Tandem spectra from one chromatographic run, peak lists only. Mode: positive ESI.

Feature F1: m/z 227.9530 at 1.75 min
ProductMz,rel_int
214.045,0.135
213.034,1.000
207.042,0.116
188.971,0.081
187.032,0.098
187.021,0.084
169.019,0.405
141.996,0.110
103.001,0.083
99.945,0.080

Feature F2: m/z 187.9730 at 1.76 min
ProductMz,rel_int
173.033,0.423
172.006,0.388
171.021,0.734
150.056,0.519
146.037,0.310
146.024,0.281
135.044,0.651
132.042,1.000
118.029,0.263
107.047,0.305

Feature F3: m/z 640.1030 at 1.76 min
ProductMz,rel_int
485.007,0.174
466.003,0.198
465.002,1.000
435.047,0.115
421.014,0.232
401.988,0.099
399.980,0.154
398.994,0.958
377.021,0.114
206.047,0.176

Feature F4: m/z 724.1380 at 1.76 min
ProductMz,rel_int
551.018,0.141
523.020,0.058
484.999,0.094
467.001,0.080
466.010,0.109
465.002,1.000
423.009,0.060
421.018,0.096
420.997,0.092
377.019,0.079

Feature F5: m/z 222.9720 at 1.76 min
ProductMz,rel_int
206.053,0.319
206.042,0.391
205.055,0.248
188.032,0.366
183.021,0.220
181.013,0.260
162.054,0.202
160.038,1.000
142.905,0.204
132.044,0.540

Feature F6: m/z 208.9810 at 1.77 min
ProductMz,rel_int
194.043,0.106
192.039,0.159
191.034,1.000
190.036,0.099
171.017,0.205
169.008,0.124
167.970,0.079
152.069,0.107
146.013,0.064
135.043,0.174

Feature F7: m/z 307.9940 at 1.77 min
ProductMz,rel_int
294.016,0.432
290.020,0.098
276.008,1.000
266.021,0.122
264.062,0.204
248.013,0.354
236.068,0.055
232.018,0.079
207.030,0.051
152.051,0.062

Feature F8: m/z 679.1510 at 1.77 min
ProductMz,rel_int
661.104,0.188
661.083,0.640
643.069,0.394
522.062,0.509
504.047,1.000
465.002,0.200
456.052,0.621
438.028,0.492
369.027,0.245
206.049,0.333

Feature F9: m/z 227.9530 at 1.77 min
ProductMz,rel_int
213.075,0.130
213.034,1.000
188.999,0.179
187.031,0.301
186.053,0.145
169.017,0.398
168.957,0.085
167.031,0.171
144.013,0.089
142.000,0.131

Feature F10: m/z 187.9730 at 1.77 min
ProductMz,rel_int
171.024,0.558
170.021,0.150
160.206,0.166
160.038,0.362
146.022,0.425
135.044,0.658
133.045,0.199
132.042,1.000
128.029,0.166
107.047,0.170

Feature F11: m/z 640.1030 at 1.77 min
ProductMz,rel_int
485.003,0.136
483.013,0.195
466.007,0.254
464.999,0.989
464.002,0.192
421.010,0.381
399.995,0.268
398.988,1.000
354.999,0.137
206.046,0.175

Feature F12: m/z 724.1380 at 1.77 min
ProductMz,rel_int
567.010,0.052
551.024,0.075
522.057,0.058
484.996,0.059
466.998,0.053
466.005,0.325
465.001,1.000
422.015,0.066
421.011,0.192
377.030,0.067

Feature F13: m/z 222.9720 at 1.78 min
ProductMz,rel_int
206.044,0.631
188.037,0.737
184.032,0.260
183.935,0.258
165.054,0.248
162.056,0.339
161.066,0.228
160.041,0.857
132.044,1.000
87.002,0.234

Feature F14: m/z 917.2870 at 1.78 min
ProductMz,rel_int
661.083,0.028
659.082,0.097
658.095,0.122
642.082,0.080
641.078,0.331
640.077,1.000
623.071,0.045
622.062,0.089
453.045,0.026
206.045,0.044

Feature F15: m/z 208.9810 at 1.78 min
ProductMz,rel_int
194.048,0.052
192.039,0.150
191.034,1.000
190.045,0.109
171.023,0.203
168.067,0.059
163.041,0.078
152.069,0.069
137.061,0.082
126.946,0.138

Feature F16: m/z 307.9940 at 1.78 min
ProductMz,rel_int
294.020,0.430
292.055,0.142
290.025,0.126
276.008,1.000
274.045,0.092
266.021,0.159
264.062,0.196
248.015,0.343
232.020,0.092
180.043,0.086

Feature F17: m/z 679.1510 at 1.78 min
ProductMz,rel_int
662.090,0.321
661.089,0.358
540.059,0.277
522.055,0.858
505.056,0.227
504.053,1.000
464.997,0.136
456.048,0.254
438.040,0.537
206.042,0.403

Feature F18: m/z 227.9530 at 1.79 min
ProductMz,rel_int
213.032,1.000
211.003,0.099
189.115,0.112
189.034,0.108
188.001,0.130
187.027,0.310
169.016,0.111
148.051,0.093
144.009,0.250
142.001,0.164

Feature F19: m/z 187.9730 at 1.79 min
ProductMz,rel_int
173.044,1.000
171.084,0.358
171.022,0.602
170.027,0.754
169.016,0.387
148.054,0.415
146.005,0.573
135.044,0.471
132.043,0.981
118.064,0.387

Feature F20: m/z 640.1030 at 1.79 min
ProductMz,rel_int
485.004,0.338
483.016,0.135
467.997,0.197
466.006,0.363
465.008,0.945
464.988,0.708
421.017,0.194
399.996,0.293
398.993,1.000
377.014,0.214

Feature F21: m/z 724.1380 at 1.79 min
ProductMz,rel_int
551.007,0.076
484.995,0.057
483.019,0.049
466.996,0.078
466.021,0.059
465.999,0.306
464.999,1.000
422.009,0.054
421.010,0.279
377.021,0.108

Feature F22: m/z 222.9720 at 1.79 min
ProductMz,rel_int
207.056,0.120
206.048,0.363
194.041,0.177
188.034,0.344
179.086,0.155
166.953,0.161
161.050,0.160
160.038,0.797
133.045,0.229
132.046,1.000

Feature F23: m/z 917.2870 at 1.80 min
ProductMz,rel_int
675.064,0.044
661.085,0.040
659.079,0.094
658.094,0.189
642.076,0.107
641.081,0.338
640.076,1.000
622.076,0.098
453.041,0.045
435.038,0.036

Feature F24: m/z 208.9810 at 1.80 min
ProductMz,rel_int
194.044,0.441
191.040,1.000
191.029,0.711
180.063,0.184
172.052,0.357
171.026,0.284
169.013,0.209
163.036,0.190
132.054,0.149
126.948,0.172

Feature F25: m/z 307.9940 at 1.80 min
ProductMz,rel_int
294.019,0.281
293.032,0.081
292.040,0.060
290.026,0.241
276.007,1.000
266.025,0.087
264.063,0.343
248.013,0.393
236.069,0.107
232.015,0.088

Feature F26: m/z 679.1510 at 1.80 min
ProductMz,rel_int
662.087,0.309
661.083,0.323
650.046,0.266
643.072,0.271
522.062,0.876
504.045,1.000
456.051,0.668
439.043,0.325
438.043,0.565
206.045,0.406

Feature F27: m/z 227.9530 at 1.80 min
ProductMz,rel_int
213.034,1.000
211.053,0.122
169.020,0.145
168.940,0.103
145.006,0.137
144.010,0.749
140.998,0.115
121.008,0.136
120.979,0.141
95.051,0.094

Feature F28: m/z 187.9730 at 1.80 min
ProductMz,rel_int
160.041,1.000
148.052,0.404
146.028,0.221
135.042,0.573
134.049,0.206
132.043,0.791
130.048,0.552
126.056,0.228
114.995,0.522
114.017,0.221

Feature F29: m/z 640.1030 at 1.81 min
ProductMz,rel_int
484.998,0.154
483.014,0.112
467.003,0.083
466.004,0.156
465.003,1.000
421.009,0.185
399.999,0.129
398.991,0.845
377.015,0.126
355.003,0.124

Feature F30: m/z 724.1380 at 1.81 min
ProductMz,rel_int
667.967,0.065
551.014,0.084
522.073,0.071
484.999,0.073
483.012,0.092
467.001,0.128
466.006,0.343
465.001,1.000
421.015,0.184
377.022,0.068

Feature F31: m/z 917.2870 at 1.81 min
ProductMz,rel_int
677.072,0.034
675.070,0.058
659.093,0.077
659.059,0.026
658.092,0.087
642.086,0.063
641.079,0.351
640.079,1.000
622.067,0.107
206.047,0.024

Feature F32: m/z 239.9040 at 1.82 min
ProductMz,rel_int
224.012,0.159
223.026,0.132
200.026,0.068
200.014,0.360
199.020,0.090
196.135,0.064
183.003,0.082
182.002,1.000
181.915,0.060
158.040,0.068

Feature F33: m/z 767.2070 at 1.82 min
ProductMz,rel_int
321.021,0.209
303.018,1.000
261.009,0.132
258.980,0.209
242.999,0.189
216.979,0.162
200.985,0.349
188.982,0.230
174.972,0.242
140.032,0.139

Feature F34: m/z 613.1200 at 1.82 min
ProductMz,rel_int
595.064,0.088
577.066,0.108
474.072,0.069
474.051,0.059
457.051,0.115
456.050,0.510
440.043,0.061
439.041,0.229
438.042,1.000
411.056,0.060

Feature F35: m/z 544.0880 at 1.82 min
ProductMz,rel_int
485.010,0.999
484.978,0.414
466.998,0.540
457.002,0.698
438.993,0.407
388.032,0.412
319.982,0.516
303.015,1.000
200.987,0.612
143.956,0.442

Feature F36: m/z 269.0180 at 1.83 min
ProductMz,rel_int
250.028,0.680
235.022,0.219
231.044,0.496
229.029,0.304
224.013,1.000
209.997,0.551
182.988,0.490
136.061,0.889
109.072,0.281
89.033,0.212

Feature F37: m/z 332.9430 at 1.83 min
ProductMz,rel_int
318.053,0.304
316.041,1.000
294.028,0.146
291.022,0.158
290.021,0.927
287.988,0.171
276.005,0.152
261.061,0.200
258.035,0.152
232.023,0.212

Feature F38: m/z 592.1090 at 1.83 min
ProductMz,rel_int
574.062,1.000
557.071,0.382
556.055,0.837
461.176,0.323
435.045,0.261
434.050,0.208
422.946,0.536
369.023,0.236
346.978,0.213
310.996,0.256

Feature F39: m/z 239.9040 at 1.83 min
ProductMz,rel_int
224.014,0.267
223.027,0.227
200.013,0.367
199.019,0.048
198.965,0.044
183.990,0.046
183.002,0.047
182.004,1.000
177.957,0.055
176.064,0.039

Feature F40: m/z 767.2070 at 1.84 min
ProductMz,rel_int
321.025,0.235
305.015,0.105
303.017,1.000
285.011,0.105
261.009,0.321
230.991,0.150
188.040,0.091
174.969,0.135
171.067,0.099
111.049,0.092

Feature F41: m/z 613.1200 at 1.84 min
ProductMz,rel_int
595.081,0.141
578.083,0.085
457.053,0.101
456.050,0.597
440.047,0.066
439.048,0.130
438.040,1.000
410.038,0.113
406.002,0.071
368.026,0.067

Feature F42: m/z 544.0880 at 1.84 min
ProductMz,rel_int
486.009,0.604
485.013,0.805
468.011,1.000
466.997,0.643
448.443,0.595
319.978,0.584
303.013,0.849
200.983,0.529
188.986,0.621
174.971,0.530

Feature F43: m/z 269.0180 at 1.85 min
ProductMz,rel_int
252.044,0.218
251.029,0.288
250.029,1.000
234.038,0.236
229.027,0.279
224.015,0.667
210.957,0.236
209.999,0.597
136.066,0.210
136.057,0.416

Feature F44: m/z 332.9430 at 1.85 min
ProductMz,rel_int
317.033,0.373
316.048,0.487
316.035,0.729
308.037,0.285
298.947,0.223
294.023,0.463
293.017,0.295
290.024,1.000
276.008,0.327
224.006,0.200

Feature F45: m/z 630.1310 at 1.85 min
ProductMz,rel_int
612.072,0.701
594.081,0.523
594.055,0.441
534.044,0.581
456.000,0.693
406.001,0.831
231.086,0.518
189.075,0.453
174.967,0.446
111.044,1.000

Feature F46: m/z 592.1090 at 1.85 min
ProductMz,rel_int
575.209,0.280
462.188,0.358
461.377,0.172
461.177,1.000
443.171,0.245
440.920,0.182
435.044,0.241
417.038,0.167
298.091,0.182
233.019,0.260

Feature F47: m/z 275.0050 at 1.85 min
ProductMz,rel_int
247.066,0.022
247.055,0.023
236.980,0.024
232.976,0.021
231.047,0.044
201.047,0.146
192.040,0.100
191.033,1.000
135.044,0.031
117.062,0.029

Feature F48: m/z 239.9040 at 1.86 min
ProductMz,rel_int
224.015,0.467
223.029,0.220
201.036,0.190
200.982,0.064
200.015,0.202
199.015,0.194
195.029,0.091
182.002,1.000
154.983,0.072
128.963,0.087

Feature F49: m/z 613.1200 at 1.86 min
ProductMz,rel_int
595.092,0.147
577.068,0.128
474.062,0.107
457.048,0.340
456.055,0.652
456.036,0.203
439.045,0.239
438.038,1.000
410.034,0.125
206.039,0.086

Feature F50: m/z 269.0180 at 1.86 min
ProductMz,rel_int
250.025,1.000
232.025,0.353
231.044,0.550
225.016,0.292
224.019,0.222
224.007,0.298
194.986,0.223
188.982,0.235
182.957,0.285
136.061,0.473

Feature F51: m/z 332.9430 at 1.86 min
ProductMz,rel_int
317.045,0.170
317.019,0.258
316.039,1.000
293.018,0.283
290.019,0.360
276.966,0.272
276.001,0.294
274.972,0.175
231.038,0.161
171.021,0.162

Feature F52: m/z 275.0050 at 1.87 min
ProductMz,rel_int
247.066,0.017
236.016,0.021
231.041,0.033
219.062,0.018
201.046,0.122
193.036,0.030
192.036,0.051
191.034,1.000
145.013,0.020
135.044,0.037

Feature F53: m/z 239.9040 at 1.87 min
ProductMz,rel_int
224.013,0.625
201.957,0.167
200.011,0.409
199.046,0.248
199.018,0.588
183.011,0.179
182.002,1.000
155.973,0.177
154.916,0.175
135.023,0.170

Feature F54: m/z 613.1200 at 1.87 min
ProductMz,rel_int
595.079,0.602
477.026,0.488
456.050,0.667
439.056,0.892
438.043,1.000
438.019,0.466
405.994,0.617
402.881,0.458
397.022,0.413
112.993,0.508

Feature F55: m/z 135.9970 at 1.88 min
ProductMz,rel_int
128.947,0.052
122.023,1.000
120.024,0.077
119.036,0.036
96.961,0.259
95.010,0.021
94.035,0.026
94.028,0.067
77.042,0.068
55.934,0.037

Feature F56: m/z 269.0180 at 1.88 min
ProductMz,rel_int
252.053,0.329
250.030,0.419
231.045,0.728
224.012,0.224
213.037,0.344
209.997,0.311
188.987,0.309
186.155,0.198
183.022,0.252
136.064,1.000

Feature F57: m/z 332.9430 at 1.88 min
ProductMz,rel_int
318.056,0.746
317.019,0.525
316.042,0.453
313.964,0.630
293.043,0.430
290.027,1.000
248.015,0.470
246.982,0.376
157.008,0.558
57.034,0.376

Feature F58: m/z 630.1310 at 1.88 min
ProductMz,rel_int
612.066,0.396
594.067,1.000
576.059,0.265
534.047,0.441
405.998,0.824
388.980,0.252
345.983,0.365
303.011,0.525
261.010,0.330
111.044,0.654

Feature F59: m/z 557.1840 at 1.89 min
ProductMz,rel_int
291.064,0.271
273.056,0.406
255.043,0.152
231.044,1.000
213.034,0.990
201.032,0.220
195.022,0.159
171.023,0.517
159.024,0.183
145.007,0.647

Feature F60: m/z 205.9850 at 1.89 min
ProductMz,rel_int
191.033,1.000
188.149,0.090
188.035,0.666
171.031,0.093
163.042,0.100
145.036,0.129
144.047,0.140
138.964,0.104
135.045,0.082
132.047,0.100

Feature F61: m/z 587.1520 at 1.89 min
ProductMz,rel_int
321.028,0.262
303.016,1.000
261.002,0.434
242.995,0.322
216.978,0.273
202.995,0.211
200.986,0.399
199.975,0.229
188.983,0.401
174.967,0.410

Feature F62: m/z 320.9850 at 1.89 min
ProductMz,rel_int
303.010,0.450
278.023,0.399
203.004,0.648
200.984,0.630
199.976,0.392
188.984,1.000
174.970,0.726
170.974,0.426
132.957,0.604
128.963,0.487

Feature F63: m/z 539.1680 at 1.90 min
ProductMz,rel_int
291.066,0.164
273.053,0.348
232.042,0.149
231.040,1.000
213.034,0.627
201.036,0.132
195.021,0.171
172.027,0.132
171.023,0.360
145.007,0.563

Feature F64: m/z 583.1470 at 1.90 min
ProductMz,rel_int
463.082,0.478
427.063,0.342
377.045,1.000
376.038,0.481
359.035,0.887
320.014,0.512
303.015,0.733
199.977,0.682
174.966,0.344
173.960,0.686

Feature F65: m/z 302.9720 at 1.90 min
ProductMz,rel_int
289.034,0.237
284.078,0.234
263.966,0.678
261.004,1.000
200.983,0.254
167.049,0.513
132.966,0.210
114.987,0.209
114.947,0.313
111.044,0.250

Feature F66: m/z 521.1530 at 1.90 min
ProductMz,rel_int
461.071,0.196
360.114,0.213
290.946,0.185
273.052,0.219
231.042,1.000
213.035,0.702
185.038,0.169
171.022,0.171
145.008,0.429
101.934,0.200

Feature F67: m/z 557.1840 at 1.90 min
ProductMz,rel_int
291.065,0.289
273.055,0.395
249.055,0.145
231.045,1.000
213.035,0.874
201.035,0.289
171.023,0.478
159.023,0.215
157.007,0.236
145.008,0.517

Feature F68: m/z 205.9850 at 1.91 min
ProductMz,rel_int
191.034,1.000
189.034,0.053
188.037,0.230
170.031,0.065
167.975,0.052
167.036,0.046
164.978,0.050
144.044,0.048
132.042,0.079
126.945,0.047

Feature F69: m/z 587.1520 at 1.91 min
ProductMz,rel_int
321.024,0.344
303.015,1.000
261.009,0.555
242.994,0.339
216.976,0.242
200.984,0.333
199.979,0.203
188.983,0.417
174.968,0.409
132.959,0.196

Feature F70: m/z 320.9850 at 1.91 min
ProductMz,rel_int
261.010,0.438
212.980,0.371
199.976,0.507
188.983,0.955
174.967,1.000
173.967,0.541
132.960,0.655
126.952,0.303
114.995,0.396
114.948,0.645

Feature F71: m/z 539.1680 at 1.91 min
ProductMz,rel_int
291.065,0.253
273.052,0.252
249.055,0.191
231.046,0.996
213.042,0.338
213.029,1.000
171.024,0.843
159.020,0.390
157.011,0.329
145.009,0.342

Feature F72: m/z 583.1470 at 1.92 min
ProductMz,rel_int
445.069,0.308
427.059,0.258
419.051,0.286
377.045,0.618
375.030,0.230
359.036,1.000
320.020,0.315
303.018,0.353
199.974,0.393
174.970,0.329

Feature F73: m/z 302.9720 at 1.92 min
ProductMz,rel_int
265.001,0.458
261.938,0.564
261.039,0.443
261.011,0.964
260.996,1.000
238.031,0.376
210.980,0.347
173.965,0.388
172.863,0.535
132.957,0.444

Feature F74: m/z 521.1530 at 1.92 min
ProductMz,rel_int
463.077,0.296
459.103,0.231
445.077,0.318
273.058,0.346
231.044,1.000
218.021,0.231
213.035,0.979
185.050,0.239
145.009,0.752
111.048,0.274

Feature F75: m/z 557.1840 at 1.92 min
ProductMz,rel_int
291.064,0.274
273.055,0.440
249.056,0.162
231.045,0.960
213.033,1.000
201.035,0.300
171.023,0.595
159.024,0.232
157.008,0.170
145.008,0.659

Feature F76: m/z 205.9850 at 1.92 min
ProductMz,rel_int
192.039,0.050
191.034,1.000
189.037,0.072
188.034,0.210
169.007,0.085
165.059,0.056
160.043,0.059
135.045,0.069
132.045,0.072
126.948,0.077

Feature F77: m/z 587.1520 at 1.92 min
ProductMz,rel_int
321.024,0.397
303.017,1.000
261.006,0.600
242.993,0.427
203.002,0.259
200.984,0.375
199.976,0.365
188.984,0.286
174.970,0.401
173.961,0.276

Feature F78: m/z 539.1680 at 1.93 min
ProductMz,rel_int
333.085,0.123
273.056,0.333
249.052,0.174
243.047,0.144
231.045,1.000
213.034,0.985
201.033,0.280
171.022,0.462
159.023,0.242
145.008,0.464

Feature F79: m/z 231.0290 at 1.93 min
ProductMz,rel_int
217.026,0.060
213.034,1.000
189.035,0.095
186.058,0.121
185.040,0.072
169.041,0.091
157.007,0.065
129.053,0.084
111.045,0.097
111.037,0.076

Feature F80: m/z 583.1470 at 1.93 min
ProductMz,rel_int
463.086,0.384
445.070,0.425
377.045,0.701
375.036,0.383
359.031,1.000
320.019,0.357
303.019,0.696
259.999,0.414
199.977,0.437
173.961,0.686

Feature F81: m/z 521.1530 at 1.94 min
ProductMz,rel_int
427.048,0.208
339.984,0.241
303.013,0.245
231.043,1.000
214.038,0.400
213.031,0.743
174.962,0.247
171.023,0.298
145.007,0.419
87.004,0.223

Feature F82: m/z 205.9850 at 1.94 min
ProductMz,rel_int
192.036,0.077
191.033,1.000
188.033,0.172
169.008,0.072
167.971,0.045
165.060,0.051
144.042,0.041
144.028,0.058
135.042,0.046
132.046,0.050

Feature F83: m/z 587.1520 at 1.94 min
ProductMz,rel_int
321.028,0.366
303.016,1.000
261.005,0.682
242.987,0.241
230.998,0.315
200.983,0.423
199.977,0.369
188.983,0.510
174.970,0.606
173.961,0.333

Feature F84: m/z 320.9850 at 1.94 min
ProductMz,rel_int
303.038,0.200
261.006,0.458
188.982,0.559
186.971,0.240
174.967,0.353
173.960,0.362
171.991,0.214
132.958,1.000
128.967,0.221
126.946,0.205

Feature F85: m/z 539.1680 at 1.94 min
ProductMz,rel_int
291.067,0.177
273.056,0.253
231.042,1.000
213.033,0.979
201.035,0.294
183.024,0.178
171.024,0.467
159.023,0.160
157.007,0.224
145.007,0.557

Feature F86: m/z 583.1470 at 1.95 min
ProductMz,rel_int
463.087,0.503
445.069,0.300
427.078,0.339
377.040,1.000
359.034,0.679
320.019,0.347
303.019,0.421
259.997,0.293
199.973,0.350
173.960,0.453

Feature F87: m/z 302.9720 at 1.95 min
ProductMz,rel_int
277.031,1.000
270.257,0.415
260.998,0.553
230.987,0.991
223.995,0.634
203.987,0.923
200.988,0.523
186.973,0.533
159.025,0.452
114.951,0.706

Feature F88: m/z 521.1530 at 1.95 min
ProductMz,rel_int
463.080,0.431
427.054,0.269
375.033,0.173
303.011,0.184
273.051,0.449
231.045,1.000
231.032,0.216
213.036,0.646
163.020,0.308
145.006,0.711

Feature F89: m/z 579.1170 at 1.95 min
ProductMz,rel_int
477.064,0.214
459.050,0.277
431.056,0.258
403.059,0.273
392.031,0.213
391.026,1.000
375.030,0.378
363.032,0.171
335.032,0.454
307.033,0.170

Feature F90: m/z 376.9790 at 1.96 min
ProductMz,rel_int
363.031,0.288
361.017,0.290
359.043,0.260
345.019,1.000
336.174,0.474
335.036,0.271
317.021,0.426
315.012,0.238
128.968,0.197
125.028,0.308

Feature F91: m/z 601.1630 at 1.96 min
ProductMz,rel_int
481.090,0.227
463.085,0.471
445.073,0.206
427.061,0.180
419.051,0.227
377.045,0.807
360.038,0.243
359.031,1.000
231.044,0.344
213.036,0.237

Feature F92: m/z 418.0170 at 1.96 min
ProductMz,rel_int
377.006,0.716
361.014,1.000
321.020,0.650
303.002,0.339
286.083,0.588
277.074,0.502
256.070,0.375
249.031,0.363
153.033,0.373
111.043,0.386

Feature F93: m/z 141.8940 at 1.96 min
ProductMz,rel_int
126.053,0.065
123.042,0.034
123.026,0.042
120.023,0.086
115.057,0.051
103.053,0.057
102.013,1.000
100.961,0.070
67.057,0.055
60.992,0.044

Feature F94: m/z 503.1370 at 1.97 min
ProductMz,rel_int
457.083,0.368
433.284,0.248
417.061,0.224
411.044,0.348
392.472,0.239
350.426,0.248
347.029,0.224
243.043,0.229
231.254,0.318
231.045,1.000

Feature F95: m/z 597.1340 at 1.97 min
ProductMz,rel_int
477.052,0.233
459.051,0.342
447.052,0.195
431.050,0.269
403.064,0.245
392.031,0.161
391.023,1.000
375.027,0.264
347.033,0.161
335.034,0.394

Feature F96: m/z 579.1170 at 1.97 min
ProductMz,rel_int
477.063,0.487
459.044,0.369
431.063,0.170
429.038,0.187
403.058,0.261
392.029,0.285
391.024,1.000
375.071,0.176
375.021,0.315
335.037,0.465

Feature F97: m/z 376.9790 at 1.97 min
ProductMz,rel_int
363.032,0.270
363.017,0.206
361.019,0.208
345.020,1.000
335.167,0.202
335.036,0.399
317.015,0.230
301.026,0.207
299.006,0.227
261.030,0.205

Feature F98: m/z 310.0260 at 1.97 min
ProductMz,rel_int
292.057,0.262
275.054,0.202
265.071,0.199
264.062,1.000
236.065,0.400
221.047,0.175
208.039,0.174
207.028,0.250
190.052,0.142
180.041,0.344

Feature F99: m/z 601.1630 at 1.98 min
ProductMz,rel_int
481.082,0.360
463.082,0.473
445.064,0.216
415.055,0.343
378.048,0.336
377.043,0.984
359.032,1.000
335.032,0.285
213.039,0.262
171.022,0.222

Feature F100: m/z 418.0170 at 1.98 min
ProductMz,rel_int
378.036,0.516
377.011,0.665
361.014,0.675
358.990,0.408
347.035,0.358
321.028,0.408
321.011,1.000
303.009,0.740
286.080,0.576
187.042,0.451

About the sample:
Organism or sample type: Lecanicillium psalliotae
Mass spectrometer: Xevo TQ MS
Study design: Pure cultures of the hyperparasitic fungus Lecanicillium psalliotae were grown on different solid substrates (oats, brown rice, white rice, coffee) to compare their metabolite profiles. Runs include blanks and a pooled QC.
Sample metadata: medium: brown rice; strain: H35
Data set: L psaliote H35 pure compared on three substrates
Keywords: Hyperparasite fungi
Repository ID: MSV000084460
